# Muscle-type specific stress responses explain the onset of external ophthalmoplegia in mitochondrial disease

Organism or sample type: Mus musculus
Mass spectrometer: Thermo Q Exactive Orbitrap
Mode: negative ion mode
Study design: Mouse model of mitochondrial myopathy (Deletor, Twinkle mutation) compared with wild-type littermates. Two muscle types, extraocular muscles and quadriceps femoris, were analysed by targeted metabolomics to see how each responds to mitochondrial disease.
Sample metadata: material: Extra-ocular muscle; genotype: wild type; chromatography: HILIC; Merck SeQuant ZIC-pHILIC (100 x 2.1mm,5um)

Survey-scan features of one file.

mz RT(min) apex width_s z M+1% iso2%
60.988 22.25 2.6e6 13 - - -
91.649 22.31 2.4e5 10 - - -
191.020 22.33 3.0e5 19 - - -
94.993 22.33 2.0e5 18 - - -
115.040 22.33 1.9e5 12 - - -
59.997 22.35 4.5e5 22 - - -
165.041 22.35 3.2e5 11 - - -
60.022 22.37 3.6e5 30 - - -
60.980 22.39 6.0e6 6 - - -
199.170 22.39 3.6e5 6 - - -
86.025 22.41 3.1e5 12 - - -
213.078 22.49 3.5e5 8 - - -
154.087 22.53 3.0e5 24 - - -
101.025 22.63 2.4e5 8 - - -
213.079 22.67 3.7e5 11 - - -
265.148 22.67 2.7e5 11 - - -
199.170 22.69 3.2e5 41 - - -
171.139 22.69 3.0e5 20 - - -
60.010 22.75 4.8e5 7 - - -
227.202 22.75 4.4e5 40 - - -
137.941 22.75 2.8e5 7 - - -
89.025 22.77 5.2e6 23 1 6 -
129.092 22.77 2.6e5 29 - - -
59.014 22.79 2.3e6 32 - - -
60.990 22.79 2.1e6 8 - - -
72.009 22.79 2.6e5 28 - - -
61.006 22.81 3.8e6 7 - - -
60.988 22.91 1.6e6 7 - - -
91.649 22.91 2.1e5 12 - - -
60.022 22.99 3.2e5 14 - - -
154.087 23.07 3.3e5 7 - - -
90.028 23.11 2.7e5 19 - - -
129.092 23.13 2.2e5 8 - - -
269.248 23.17 2.7e5 16 - - -
213.078 23.19 2.4e5 20 - - -
115.040 23.23 2.1e5 12 - - -
86.025 23.25 4.2e5 10 - - -
60.998 23.27 2.0e6 10 - - -
89.025 23.33 5.0e6 16 - - -
59.014 23.33 2.2e6 13 - - -
102.056 23.33 2.3e5 29 - - -
117.020 23.35 3.0e5 13 - - -
116.072 23.39 2.9e5 13 - - -
60.942 23.41 6.2e5 36 - - -
60.968 23.41 2.7e5 14 - - -
72.009 23.43 2.5e5 31 - - -
199.170 23.45 3.8e5 20 - - -
101.025 23.45 3.0e5 12 - - -
129.092 23.45 2.2e5 6 - - -
171.139 23.49 3.1e5 10 - - -
121.041 23.55 3.3e5 66 - - -
169.098 23.59 2.3e5 8 - - -
60.988 23.61 2.1e6 10 - - -
87.045 23.63 3.2e5 73 - - -
61.005 23.67 4.0e6 6 - - -
